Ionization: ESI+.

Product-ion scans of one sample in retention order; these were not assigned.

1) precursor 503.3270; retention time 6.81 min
dominant: [459.334]
intermediate: [368.131,370.140,460.360,460.375,484.064]
minor: [161.063,270.916,279.015,284.013,314.897,375.988,380.082,401.134,460.337,461.314,466.042,485.046]

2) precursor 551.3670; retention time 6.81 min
dominant: [551.368]
intermediate: [364.164]
minor: [83.087,105.071,127.041,139.074,142.067,156.080,184.076,187.092,264.275,342.728,365.247,391.269,414.160,465.261,524.023,533.334]

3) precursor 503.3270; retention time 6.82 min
dominant: [459.337]
intermediate: [147.084,199.185,368.121,460.334,503.325]
minor: [84.048,86.104,148.096,232.005,254.137,282.938,371.132,389.236,391.215,459.461,461.336,462.316]

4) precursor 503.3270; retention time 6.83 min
dominant: [459.334,460.341]
intermediate: [503.323]
minor: [121.070,254.125,280.926,290.022,295.936,296.215,389.276,401.284,416.086,422.141,441.315,461.335,466.044,485.322,486.051]

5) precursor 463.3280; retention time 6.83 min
dominant: [91.058,93.074,95.091,105.072,107.089,119.091,121.104,131.090,133.107,143.091,145.108,157.109,159.122,171.121,183.124,195.121,197.140,211.157]

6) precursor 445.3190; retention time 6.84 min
dominant: [91.059,93.076,105.074,107.091,117.075,119.088,131.091,143.092,145.107,155.090,157.107,159.122,169.106,182.113,183.122,185.140,195.125,211.155]

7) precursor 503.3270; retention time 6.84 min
dominant: [459.335]
intermediate: [460.340,503.331]
minor: [81.072,133.108,147.087,195.114,219.069,253.235,368.139,389.255,461.350,468.257,485.061]

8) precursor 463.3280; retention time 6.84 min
dominant: [91.058,93.075,95.089,105.073,107.090,119.089,131.089,133.108,143.090,145.107,155.091,157.106,159.125,171.126,183.122,185.136,197.141,211.153]

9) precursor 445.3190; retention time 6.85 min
dominant: [91.057,93.075,105.075,117.073,119.088,121.107,131.092,143.090,145.108,159.122,171.124,185.133,195.123,197.138,209.139]
intermediate: [95.091,129.074,133.105]

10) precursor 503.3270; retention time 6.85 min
dominant: [459.333,460.335]
intermediate: [503.326]
minor: [335.248,370.131,389.248,441.322]

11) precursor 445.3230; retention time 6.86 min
dominant: [91.060,93.073,105.074,117.075,119.089,121.106,131.090,133.108,143.088,145.107,157.106,159.123,169.105,171.121,183.126,195.128,197.138,209.134]

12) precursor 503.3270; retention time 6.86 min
dominant: [459.337]
intermediate: [460.341,503.325]
minor: [389.277,442.333,461.345,485.322]
